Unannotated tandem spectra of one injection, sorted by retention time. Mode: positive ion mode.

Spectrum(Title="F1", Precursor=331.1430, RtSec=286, mz_array=[83.015, 121.033, 129.080, 141.073, 146.072, 146.080, 149.098, 165.073, 168.095, 177.170, 178.134, 185.069, 186.098, 189.104, 194.125, 200.058, 204.991, 208.134, 213.120, 215.130, 218.071, 222.034, 233.081, 249.166, 250.156, 259.141, 259.154, 271.161, 273.162, 273.174, 273.189, 274.171, 285.153, 285.978, 287.137, 303.114], intensity_array=[22, 35, 37, 21, 21, 25, 27, 21, 33, 19, 21, 25, 26, 38, 19, 23, 36, 21, 30, 43, 24, 59, 25, 23, 49, 27, 21, 27, 100, 78, 21, 20, 50, 22, 20, 38])

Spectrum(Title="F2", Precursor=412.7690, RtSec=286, mz_array=[99.009, 100.116, 109.906, 114.092, 115.097, 131.126, 153.095, 155.131, 164.142, 167.126, 175.110, 184.139, 196.175, 197.174, 210.151, 223.068, 223.150, 227.177, 228.165, 229.152, 241.085, 259.145, 268.212, 270.183, 273.105, 279.083, 296.105, 298.096, 303.067, 322.251, 326.279, 326.296, 352.144, 358.275, 395.198, 396.086], intensity_array=[14, 9, 9, 100, 16, 10, 9, 13, 17, 9, 13, 11, 39, 10, 11, 13, 10, 19, 9, 11, 10, 9, 24, 9, 15, 11, 14, 10, 10, 15, 15, 19, 9, 14, 14, 9])

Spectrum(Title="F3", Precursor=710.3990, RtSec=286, mz_array=[89.056, 89.061, 103.039, 133.083, 147.066, 163.106, 175.099, 177.112, 191.093, 209.146, 219.123, 221.140, 224.116, 227.075, 279.141, 309.193, 323.171, 353.210, 369.221, 383.233, 430.101, 483.234, 485.348, 543.319, 543.646, 561.324, 624.804, 631.349, 666.231, 667.416, 675.374, 693.388, 693.408, 694.398, 701.899, 710.391], intensity_array=[18, 31, 100, 89, 51, 18, 26, 100, 47, 16, 17, 29, 22, 25, 28, 38, 17, 14, 14, 24, 20, 14, 23, 28, 14, 18, 14, 26, 18, 21, 39, 16, 17, 34, 23, 35])

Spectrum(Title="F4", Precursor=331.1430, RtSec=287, mz_array=[87.049, 97.066, 108.994, 110.101, 129.069, 144.054, 145.111, 146.083, 149.101, 151.090, 160.115, 172.082, 185.062, 190.131, 197.106, 199.153, 204.068, 209.026, 210.862, 222.065, 222.098, 232.130, 244.204, 249.086, 249.137, 250.163, 259.154, 259.167, 269.206, 271.154, 273.169, 273.181, 274.210, 285.131, 287.135, 294.140], intensity_array=[14, 15, 13, 17, 15, 15, 26, 44, 23, 24, 21, 16, 14, 19, 36, 23, 30, 13, 15, 16, 23, 21, 15, 24, 32, 20, 18, 15, 13, 28, 100, 34, 13, 18, 14, 18])

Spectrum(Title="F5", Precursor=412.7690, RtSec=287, mz_array=[100.115, 105.066, 112.109, 114.038, 114.093, 115.096, 127.043, 140.109, 148.122, 155.133, 182.156, 191.149, 194.161, 196.169, 197.060, 210.143, 210.158, 211.028, 213.201, 226.163, 227.171, 227.178, 249.214, 263.097, 264.125, 268.211, 268.223, 272.039, 272.161, 278.147, 323.252, 326.278, 341.251, 354.666, 358.283, 394.167], intensity_array=[23, 12, 12, 11, 100, 26, 10, 11, 18, 16, 16, 11, 10, 14, 10, 11, 15, 10, 26, 13, 12, 30, 13, 14, 12, 12, 13, 16, 10, 10, 11, 18, 10, 10, 11, 17])

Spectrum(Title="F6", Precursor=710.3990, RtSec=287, mz_array=[89.058, 103.035, 103.041, 133.087, 151.097, 175.104, 177.108, 177.118, 191.097, 220.135, 221.148, 233.105, 235.118, 241.081, 279.134, 310.210, 339.205, 354.163, 421.144, 427.078, 467.093, 502.598, 518.010, 531.339, 533.181, 545.743, 657.843, 659.668, 676.270, 686.320, 692.428, 693.386, 693.411, 694.384, 694.417, 702.259], intensity_array=[32, 13, 15, 100, 10, 20, 46, 22, 64, 17, 31, 12, 21, 11, 14, 12, 11, 15, 11, 17, 19, 14, 18, 12, 11, 13, 14, 21, 11, 11, 16, 41, 23, 41, 24, 20])

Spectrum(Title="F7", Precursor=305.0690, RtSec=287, mz_array=[81.077, 89.043, 91.067, 93.074, 95.061, 96.056, 99.040, 112.111, 114.092, 117.076, 121.033, 123.026, 123.058, 128.058, 139.055, 141.059, 141.067, 142.073, 160.034, 160.046, 177.060, 177.146, 189.055, 204.052, 205.098, 206.159, 208.138, 223.143, 223.153, 224.155, 247.059, 260.212, 261.130, 264.083, 277.120, 288.196], intensity_array=[15, 38, 17, 30, 44, 14, 21, 18, 12, 37, 16, 18, 24, 17, 22, 34, 49, 16, 16, 13, 13, 27, 23, 17, 17, 12, 13, 85, 34, 18, 100, 19, 15, 19, 29, 14])

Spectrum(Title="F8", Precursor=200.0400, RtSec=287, mz_array=[72.933, 72.938, 76.007, 78.031, 90.941, 94.066, 96.958, 101.116, 103.053, 104.048, 115.052, 116.063, 122.023, 127.053, 128.064, 129.062, 129.075, 132.995, 140.056, 141.051, 144.081, 145.064, 153.027, 154.066, 155.070, 156.083, 157.085, 170.095, 171.045, 172.070, 173.096, 174.047, 184.115, 185.118, 185.132, 186.124], intensity_array=[5, 6, 5, 9, 6, 5, 5, 8, 12, 6, 5, 5, 5, 22, 11, 9, 5, 5, 5, 11, 5, 6, 12, 73, 25, 74, 33, 5, 7, 10, 6, 5, 100, 81, 15, 10])

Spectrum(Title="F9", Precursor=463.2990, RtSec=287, mz_array=[100.080, 190.057, 193.131, 196.068, 204.071, 207.063, 207.073, 220.010, 227.187, 229.129, 239.062, 241.925, 243.020, 243.092, 250.125, 253.126, 259.171, 263.142, 265.103, 265.194, 266.084, 266.156, 267.259, 278.215, 296.149, 305.105, 312.182, 345.121, 365.185, 381.156, 385.228, 389.118, 392.263, 406.241, 418.233, 446.200], intensity_array=[36, 28, 47, 30, 31, 100, 38, 27, 35, 47, 63, 26, 43, 52, 55, 37, 25, 25, 43, 60, 36, 43, 31, 48, 38, 37, 36, 56, 35, 41, 35, 31, 50, 37, 27, 33])

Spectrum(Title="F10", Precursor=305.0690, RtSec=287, mz_array=[81.075, 95.059, 99.044, 107.087, 114.095, 121.106, 123.055, 134.098, 141.065, 152.031, 157.100, 159.121, 160.029, 165.058, 167.074, 174.017, 175.094, 177.138, 190.090, 203.041, 205.037, 206.118, 206.136, 223.144, 224.139, 224.148, 224.157, 225.104, 234.120, 247.057, 247.074, 248.063, 249.048, 261.159, 262.047, 288.197], intensity_array=[16, 16, 11, 8, 13, 10, 21, 8, 30, 7, 7, 8, 8, 8, 12, 8, 7, 14, 8, 8, 8, 17, 7, 71, 11, 12, 15, 15, 11, 100, 18, 14, 19, 8, 11, 12])

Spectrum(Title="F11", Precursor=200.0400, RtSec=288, mz_array=[72.940, 89.941, 91.056, 101.981, 103.050, 103.059, 113.984, 117.943, 129.069, 130.063, 131.054, 144.086, 145.053, 153.066, 154.058, 154.068, 156.080, 156.090, 157.072, 157.088, 158.103, 161.090, 170.098, 172.075, 172.082, 174.078, 184.109, 184.120, 185.068, 185.090, 185.096, 185.121, 198.119], intensity_array=[12, 12, 7, 7, 7, 6, 6, 6, 32, 5, 8, 6, 6, 5, 8, 56, 35, 6, 6, 45, 6, 7, 10, 7, 7, 7, 93, 30, 6, 10, 9, 100, 9])

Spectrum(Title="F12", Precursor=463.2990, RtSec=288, mz_array=[100.083, 130.049, 148.083, 149.028, 151.063, 151.119, 199.079, 228.186, 244.196, 247.057, 247.088, 255.074, 266.124, 298.063, 305.754, 305.777, 313.166, 316.182, 319.211, 328.124, 344.149, 346.940, 347.191, 359.164, 363.048, 363.127, 364.130, 367.006, 367.048, 380.438, 399.266, 403.090, 420.233, 423.086, 427.191, 446.278], intensity_array=[48, 34, 64, 35, 37, 49, 48, 47, 43, 42, 48, 47, 42, 60, 40, 76, 66, 34, 37, 60, 35, 52, 48, 33, 34, 37, 35, 86, 37, 41, 36, 47, 100, 64, 41, 44])

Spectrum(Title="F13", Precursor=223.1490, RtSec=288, mz_array=[75.001, 77.038, 79.051, 80.055, 81.071, 81.076, 93.036, 93.061, 93.072, 97.063, 97.971, 97.976, 98.097, 99.085, 99.098, 113.060, 119.017, 131.088, 141.068, 143.108, 143.118, 143.129, 147.010, 149.024, 149.139, 153.081, 161.951, 163.126, 164.035, 165.018, 165.030, 181.096, 195.130, 205.094, 206.098, 207.028], intensity_array=[3, 3, 3, 3, 13, 10, 4, 4, 6, 3, 22, 8, 100, 3, 4, 5, 11, 6, 6, 11, 46, 9, 15, 4, 4, 5, 6, 5, 3, 18, 11, 10, 6, 3, 5, 3])

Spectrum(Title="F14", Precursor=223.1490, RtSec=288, mz_array=[51.023, 79.057, 81.070, 82.068, 83.080, 97.972, 98.074, 98.096, 99.093, 99.102, 106.963, 107.085, 109.065, 109.081, 111.083, 120.082, 122.107, 124.122, 125.057, 133.062, 133.109, 137.021, 138.056, 140.961, 141.113, 143.112, 143.121, 144.138, 147.005, 154.080, 163.153, 165.019, 177.131, 180.085, 191.093, 206.126], intensity_array=[3, 9, 26, 5, 4, 42, 6, 100, 3, 7, 6, 3, 3, 3, 3, 3, 4, 3, 6, 3, 3, 5, 3, 3, 7, 12, 24, 4, 3, 5, 4, 5, 4, 3, 9, 5])

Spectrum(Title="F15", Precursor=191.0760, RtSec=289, mz_array=[68.979, 69.000, 75.062, 77.003, 77.041, 78.019, 79.052, 79.060, 83.047, 91.054, 91.061, 93.071, 93.077, 95.055, 103.057, 105.068, 107.084, 115.054, 117.070, 119.086, 120.066, 120.087, 120.978, 121.112, 129.069, 130.077, 130.086, 131.084, 131.093, 132.063, 145.096, 145.104, 151.058, 151.068, 153.076, 163.117], intensity_array=[10, 14, 17, 9, 22, 10, 30, 36, 14, 100, 23, 63, 38, 9, 22, 37, 27, 23, 14, 9, 13, 13, 9, 17, 27, 23, 27, 13, 19, 24, 34, 23, 16, 12, 12, 9])

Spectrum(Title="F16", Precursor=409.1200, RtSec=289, mz_array=[92.061, 100.118, 111.047, 112.113, 114.092, 123.079, 127.085, 131.081, 166.127, 181.069, 194.052, 217.131, 220.059, 220.840, 223.085, 228.168, 236.118, 243.113, 243.120, 244.057, 244.150, 265.101, 273.081, 279.093, 283.215, 293.169, 314.193, 336.071, 339.207, 350.272, 362.941, 369.124, 369.168, 377.418, 392.243, 393.100], intensity_array=[28, 32, 35, 42, 68, 27, 29, 46, 49, 67, 46, 36, 26, 27, 38, 28, 32, 27, 60, 39, 38, 88, 38, 41, 26, 27, 100, 26, 28, 26, 66, 46, 32, 39, 33, 27])

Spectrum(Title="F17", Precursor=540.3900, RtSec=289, mz_array=[113.113, 114.092, 114.101, 149.024, 183.160, 210.158, 210.167, 213.163, 241.161, 265.103, 266.219, 283.228, 284.228, 300.268, 322.264, 323.238, 340.256, 340.268, 357.286, 379.292, 381.199, 392.294, 393.278, 396.326, 409.318, 410.291, 410.312, 411.305, 413.348, 522.402, 522.418, 523.383, 523.407, 524.395, 524.418, 540.388], intensity_array=[16, 51, 25, 18, 20, 13, 27, 13, 46, 13, 30, 18, 22, 29, 17, 18, 54, 16, 19, 13, 13, 43, 22, 24, 16, 12, 31, 17, 49, 24, 25, 100, 30, 39, 12, 18])

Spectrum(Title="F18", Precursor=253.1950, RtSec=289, mz_array=[83.090, 88.955, 93.074, 94.028, 100.110, 106.064, 107.052, 109.030, 109.099, 110.061, 112.038, 112.971, 112.990, 120.997, 124.967, 126.130, 127.127, 145.017, 147.086, 149.019, 150.128, 153.022, 153.068, 161.109, 167.992, 171.089, 171.099, 171.149, 172.022, 172.078, 178.095, 180.139, 193.043, 195.048, 235.180, 239.124], intensity_array=[5, 7, 6, 7, 26, 3, 6, 5, 5, 9, 7, 5, 3, 3, 6, 100, 9, 4, 5, 3, 4, 3, 3, 18, 4, 18, 7, 10, 5, 16, 6, 7, 4, 5, 4, 5])

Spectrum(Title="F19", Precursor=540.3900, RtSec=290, mz_array=[114.091, 149.022, 154.116, 210.152, 224.158, 227.185, 241.149, 257.074, 266.209, 296.228, 314.185, 337.226, 377.323, 380.301, 392.294, 393.278, 396.317, 396.331, 397.313, 409.331, 410.301, 413.346, 413.368, 414.114, 436.131, 437.130, 441.081, 448.068, 497.198, 505.400, 506.369, 509.247, 522.282, 523.386, 523.407, 524.396], intensity_array=[76, 24, 20, 36, 19, 27, 29, 24, 22, 20, 19, 22, 21, 20, 30, 45, 36, 74, 24, 24, 66, 47, 22, 20, 27, 19, 19, 21, 20, 25, 19, 25, 19, 100, 21, 40])

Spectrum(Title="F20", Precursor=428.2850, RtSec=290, mz_array=[93.076, 100.112, 112.109, 114.092, 115.076, 115.096, 121.100, 132.104, 138.127, 139.042, 149.026, 156.138, 166.122, 169.050, 172.101, 175.111, 183.150, 184.127, 184.140, 209.167, 213.208, 227.176, 227.185, 228.160, 229.162, 245.179, 245.188, 245.203, 276.202, 279.207, 338.184, 340.165, 369.065, 383.179, 410.256, 410.301], intensity_array=[2, 1, 2, 100, 2, 6, 1, 2, 3, 2, 2, 3, 5, 1, 1, 1, 2, 4, 6, 1, 1, 8, 4, 44, 2, 4, 8, 3, 1, 11, 1, 1, 2, 1, 1, 1])

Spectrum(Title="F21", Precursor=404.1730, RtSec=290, mz_array=[79.058, 109.111, 115.100, 128.067, 133.094, 135.050, 143.077, 163.131, 169.100, 170.047, 185.117, 189.092, 193.054, 193.978, 201.080, 207.065, 210.182, 215.086, 229.042, 231.156, 235.099, 239.118, 249.077, 265.186, 266.191, 288.217, 292.038, 305.151, 317.191, 323.085, 323.157, 333.172, 335.197, 340.687, 347.706, 401.222], intensity_array=[16, 8, 9, 16, 9, 9, 13, 15, 13, 9, 8, 12, 100, 29, 9, 20, 18, 14, 12, 9, 9, 9, 14, 10, 22, 9, 9, 9, 19, 10, 15, 12, 9, 9, 9, 14])

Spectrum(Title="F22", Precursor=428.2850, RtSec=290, mz_array=[81.068, 96.080, 100.113, 114.091, 115.075, 115.096, 121.100, 125.063, 132.103, 138.134, 139.122, 156.108, 156.138, 163.119, 166.121, 166.130, 177.138, 184.135, 185.149, 195.094, 210.149, 227.174, 228.162, 229.151, 229.160, 237.192, 245.189, 264.197, 279.206, 280.091, 280.194, 315.182, 410.177, 410.304, 411.277, 411.293], intensity_array=[1, 3, 3, 100, 2, 8, 2, 1, 3, 3, 2, 1, 2, 2, 4, 5, 2, 12, 4, 1, 2, 7, 42, 2, 5, 2, 13, 2, 12, 2, 3, 2, 1, 1, 2, 3])

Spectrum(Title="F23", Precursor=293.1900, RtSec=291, mz_array=[105.076, 111.054, 112.085, 113.982, 115.055, 118.070, 119.085, 122.100, 126.110, 129.065, 130.069, 138.024, 138.043, 141.097, 150.064, 166.054, 193.021, 194.037, 194.164, 195.120, 201.133, 211.067, 211.145, 211.156, 211.167, 212.128, 212.149, 222.115, 233.048, 252.994, 257.206, 258.092, 266.161, 278.064, 278.105, 293.186], intensity_array=[3, 4, 2, 2, 2, 2, 3, 2, 2, 87, 3, 2, 2, 2, 3, 3, 2, 2, 2, 3, 3, 6, 100, 20, 3, 2, 12, 3, 4, 2, 4, 3, 2, 3, 3, 3])

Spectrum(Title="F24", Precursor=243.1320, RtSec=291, mz_array=[77.037, 81.067, 81.073, 81.078, 96.097, 100.116, 117.071, 125.106, 125.113, 126.120, 127.121, 128.132, 129.067, 142.067, 142.073, 149.026, 153.069, 154.061, 158.997, 161.084, 162.096, 170.137, 173.054, 184.085, 200.102, 202.084, 207.186, 208.192, 224.109, 225.057, 225.070, 226.088, 226.150, 226.214, 227.161, 240.051], intensity_array=[4, 3, 2, 3, 4, 2, 2, 22, 7, 2, 3, 3, 3, 3, 2, 2, 2, 2, 2, 100, 6, 2, 2, 3, 2, 2, 39, 6, 2, 3, 2, 2, 4, 7, 3, 6])

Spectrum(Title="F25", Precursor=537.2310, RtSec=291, mz_array=[159.046, 175.081, 207.067, 223.120, 229.161, 242.204, 260.106, 265.109, 282.116, 285.072, 294.706, 309.218, 318.095, 336.746, 338.098, 340.206, 375.239, 384.061, 389.109, 389.176, 416.195, 419.043, 423.100, 428.284, 442.935, 447.211, 463.186, 474.312, 479.251, 480.224, 496.090, 519.201, 519.231, 519.318, 519.374, 520.109], intensity_array=[22, 21, 76, 24, 42, 24, 20, 25, 95, 24, 21, 58, 20, 23, 22, 47, 36, 32, 25, 30, 22, 21, 22, 21, 32, 100, 36, 25, 79, 21, 21, 44, 44, 38, 20, 29])

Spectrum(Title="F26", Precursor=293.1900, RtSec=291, mz_array=[79.056, 91.052, 91.058, 95.057, 95.087, 105.038, 107.048, 109.037, 110.090, 125.096, 128.067, 129.065, 137.028, 137.079, 150.067, 156.083, 166.066, 172.084, 177.137, 181.050, 185.139, 191.026, 193.095, 203.138, 211.062, 211.122, 211.145, 212.114, 212.147, 276.146, 276.167, 293.189], intensity_array=[2, 3, 7, 3, 3, 2, 4, 2, 2, 3, 3, 100, 4, 5, 7, 3, 10, 2, 3, 3, 3, 2, 2, 3, 3, 3, 98, 2, 2, 3, 3, 3])

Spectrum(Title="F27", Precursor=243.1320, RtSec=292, mz_array=[55.055, 77.042, 81.070, 83.087, 91.058, 95.084, 95.090, 96.082, 98.096, 105.069, 109.044, 109.070, 109.105, 114.992, 116.059, 116.980, 117.052, 117.075, 125.106, 125.113, 126.059, 127.119, 127.126, 140.005, 157.085, 157.102, 161.085, 162.089, 167.063, 173.097, 173.133, 183.039, 200.149, 207.186, 208.189, 223.061], intensity_array=[3, 2, 11, 2, 2, 2, 2, 2, 4, 4, 2, 5, 4, 2, 2, 2, 2, 2, 15, 29, 2, 4, 9, 3, 2, 2, 100, 2, 2, 2, 2, 2, 2, 37, 5, 2])

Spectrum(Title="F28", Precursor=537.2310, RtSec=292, mz_array=[86.063, 152.988, 156.072, 182.040, 207.058, 207.067, 208.069, 227.113, 259.217, 282.146, 284.114, 289.063, 295.135, 315.239, 335.730, 341.100, 372.171, 373.184, 392.175, 393.093, 399.182, 399.236, 405.258, 417.179, 420.076, 423.192, 435.131, 437.706, 438.208, 443.737, 448.208, 451.113, 467.168, 479.248, 520.226, 520.265], intensity_array=[14, 21, 15, 12, 17, 29, 16, 14, 14, 15, 15, 12, 12, 15, 14, 13, 13, 13, 19, 17, 12, 14, 17, 13, 14, 14, 20, 24, 13, 21, 13, 30, 15, 100, 15, 19])

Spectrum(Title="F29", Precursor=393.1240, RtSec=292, mz_array=[83.089, 109.048, 109.105, 114.094, 126.102, 149.024, 151.071, 153.090, 162.104, 174.078, 181.062, 191.080, 194.089, 196.131, 206.044, 215.047, 215.056, 227.096, 240.166, 245.125, 253.066, 265.079, 273.096, 273.109, 274.112, 289.107, 292.179, 312.138, 320.213, 334.193, 335.110, 353.078, 375.222, 376.225, 376.267, 384.201], intensity_array=[3, 6, 3, 3, 4, 7, 2, 5, 2, 2, 2, 2, 4, 2, 3, 6, 10, 2, 3, 3, 2, 4, 100, 31, 8, 7, 3, 3, 3, 3, 6, 3, 3, 4, 3, 3])

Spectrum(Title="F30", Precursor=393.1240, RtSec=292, mz_array=[114.087, 129.073, 141.076, 145.095, 147.096, 157.092, 169.048, 177.057, 181.130, 192.074, 215.054, 215.064, 216.064, 219.097, 238.164, 246.121, 269.192, 273.091, 273.106, 274.107, 280.168, 289.098, 289.110, 290.180, 304.152, 306.206, 311.137, 312.144, 317.111, 321.139, 331.100, 335.093, 335.114, 350.186, 375.182, 375.244], intensity_array=[4, 3, 5, 6, 3, 4, 4, 5, 3, 3, 17, 11, 4, 7, 3, 5, 3, 100, 56, 7, 4, 7, 5, 3, 4, 3, 5, 5, 4, 6, 4, 3, 5, 4, 4, 3])

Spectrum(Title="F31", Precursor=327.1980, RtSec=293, mz_array=[82.029, 82.039, 83.082, 91.061, 93.065, 99.019, 100.043, 111.087, 112.115, 112.123, 114.090, 128.030, 128.036, 128.075, 142.157, 146.046, 147.022, 149.018, 164.046, 164.108, 177.163, 181.132, 184.173, 192.103, 200.128, 211.108, 211.145, 221.157, 228.127, 245.095, 245.109, 257.159, 264.231, 299.169, 311.028, 327.196], intensity_array=[9, 9, 11, 12, 11, 13, 10, 14, 11, 24, 16, 12, 25, 27, 9, 100, 9, 9, 12, 11, 10, 18, 31, 10, 13, 13, 19, 21, 54, 10, 11, 8, 12, 9, 14, 16])

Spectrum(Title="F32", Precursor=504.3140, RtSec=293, mz_array=[89.057, 89.063, 99.079, 99.088, 113.091, 113.096, 131.069, 133.084, 133.091, 143.105, 143.114, 152.090, 156.105, 157.052, 177.106, 177.114, 177.121, 187.131, 195.070, 197.126, 207.086, 231.166, 249.137, 255.181, 283.152, 316.732, 325.156, 335.163, 377.179, 389.216, 423.158, 423.247, 427.030, 445.154, 446.298, 487.156], intensity_array=[22, 21, 24, 14, 8, 12, 11, 100, 26, 36, 9, 12, 8, 10, 16, 55, 19, 23, 11, 12, 17, 13, 10, 11, 10, 9, 14, 12, 9, 8, 10, 11, 13, 9, 9, 9])

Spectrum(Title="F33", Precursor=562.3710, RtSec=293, mz_array=[104.036, 133.089, 175.084, 187.122, 223.065, 236.134, 273.149, 289.245, 298.137, 322.145, 342.245, 356.159, 371.278, 373.094, 392.198, 398.172, 401.116, 417.222, 418.273, 432.278, 435.192, 462.703, 463.120, 464.132, 483.151, 500.742, 518.203, 518.339, 531.768, 541.430, 544.166, 545.241, 545.276, 553.346, 554.221, 562.366], intensity_array=[3, 6, 3, 4, 3, 3, 3, 3, 3, 3, 4, 2, 3, 3, 4, 3, 4, 3, 3, 3, 4, 4, 8, 3, 3, 5, 3, 3, 3, 4, 3, 3, 3, 4, 3, 100])

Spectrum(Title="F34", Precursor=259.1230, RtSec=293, mz_array=[69.069, 70.074, 77.039, 79.053, 79.059, 81.079, 83.046, 93.071, 95.084, 97.062, 97.067, 97.106, 105.070, 105.078, 107.100, 111.116, 121.104, 121.110, 122.105, 126.045, 131.082, 131.091, 139.118, 140.117, 152.115, 161.042, 172.088, 178.080, 185.070, 187.094, 188.080, 197.067, 198.149, 208.073, 216.175, 242.186], intensity_array=[49, 10, 9, 24, 8, 8, 10, 100, 45, 11, 11, 22, 11, 11, 13, 10, 45, 18, 25, 8, 9, 8, 28, 12, 8, 17, 7, 7, 7, 7, 10, 8, 7, 7, 8, 10])

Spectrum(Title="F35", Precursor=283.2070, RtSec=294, mz_array=[69.074, 77.043, 83.086, 83.091, 92.058, 93.072, 95.086, 98.102, 100.038, 100.113, 101.119, 122.060, 125.062, 133.106, 134.099, 138.129, 139.137, 146.075, 149.027, 157.055, 166.124, 167.088, 167.129, 183.094, 191.127, 195.118, 195.155, 202.099, 206.165, 223.111, 256.117, 258.047, 260.977, 265.223, 265.231, 266.224], intensity_array=[3, 3, 4, 6, 2, 6, 8, 3, 3, 100, 9, 2, 2, 7, 2, 41, 5, 2, 4, 2, 32, 2, 4, 2, 2, 2, 2, 2, 3, 4, 2, 3, 2, 12, 5, 5])

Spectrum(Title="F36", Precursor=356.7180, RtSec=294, mz_array=[83.090, 100.110, 105.069, 111.043, 113.114, 114.093, 115.097, 135.065, 148.119, 148.125, 149.022, 152.118, 154.151, 171.022, 182.155, 196.172, 197.043, 197.169, 199.178, 206.132, 208.139, 209.178, 210.151, 214.024, 214.161, 214.198, 223.068, 224.030, 229.049, 240.165, 275.106, 275.120, 275.139, 276.043, 311.211, 339.226], intensity_array=[16, 37, 10, 10, 25, 100, 25, 12, 24, 23, 10, 12, 15, 11, 26, 19, 10, 10, 11, 13, 15, 13, 10, 10, 15, 15, 12, 10, 25, 10, 59, 24, 22, 12, 11, 14])

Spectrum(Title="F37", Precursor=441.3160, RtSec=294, mz_array=[112.114, 114.093, 128.104, 128.112, 129.077, 182.158, 184.168, 196.162, 196.170, 207.065, 210.148, 213.199, 219.036, 226.185, 228.157, 269.141, 275.210, 294.232, 310.246, 311.237, 314.285, 323.223, 323.241, 327.212, 340.139, 340.265, 341.233, 341.248, 341.263, 342.265, 360.153, 382.139, 384.061, 424.310, 424.322, 441.314], intensity_array=[27, 100, 33, 47, 21, 31, 24, 17, 22, 18, 70, 36, 32, 42, 17, 22, 21, 18, 22, 83, 27, 17, 17, 19, 18, 33, 20, 62, 17, 21, 18, 19, 24, 36, 17, 26])

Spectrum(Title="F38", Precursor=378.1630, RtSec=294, mz_array=[111.086, 112.115, 121.030, 133.087, 149.024, 150.021, 150.029, 187.048, 192.137, 207.065, 207.075, 208.068, 237.114, 296.051, 297.187, 320.200, 360.202, 361.211], intensity_array=[1, 2, 3, 3, 100, 1, 4, 1, 1, 78, 17, 5, 1, 1, 2, 1, 1, 1])

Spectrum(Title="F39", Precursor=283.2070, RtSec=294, mz_array=[77.042, 81.070, 82.071, 83.085, 83.092, 93.034, 93.065, 93.077, 95.089, 98.096, 100.113, 101.116, 105.075, 112.125, 114.092, 121.030, 121.103, 129.072, 138.122, 138.130, 139.132, 145.102, 147.120, 161.101, 166.122, 167.127, 191.124, 195.168, 202.106, 203.078, 203.086, 209.145, 214.074, 229.121, 265.216, 265.233], intensity_array=[2, 2, 2, 6, 6, 3, 3, 3, 6, 3, 100, 4, 2, 2, 2, 2, 10, 3, 11, 21, 2, 2, 2, 2, 30, 3, 2, 2, 2, 3, 2, 2, 2, 2, 4, 17])

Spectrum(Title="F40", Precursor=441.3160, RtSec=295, mz_array=[111.041, 114.091, 114.097, 115.096, 128.100, 143.040, 145.062, 182.153, 184.165, 196.169, 203.078, 210.149, 210.158, 213.209, 227.183, 228.166, 241.153, 277.072, 279.075, 279.213, 285.003, 293.225, 297.073, 297.255, 310.256, 311.233, 314.202, 323.235, 337.204, 340.257, 341.244, 345.223, 393.285, 413.340, 413.359, 424.316], intensity_array=[12, 100, 32, 13, 8, 10, 15, 12, 13, 11, 9, 38, 12, 15, 10, 16, 18, 12, 9, 11, 9, 18, 12, 14, 12, 19, 9, 23, 10, 12, 21, 11, 10, 9, 13, 12])

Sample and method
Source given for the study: cover crops
Preparation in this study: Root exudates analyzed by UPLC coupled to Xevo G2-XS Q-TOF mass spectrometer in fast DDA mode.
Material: root exudate
Dataset: CoverCrop RootExudates LCMS/MS DDA
Tags: cover crops
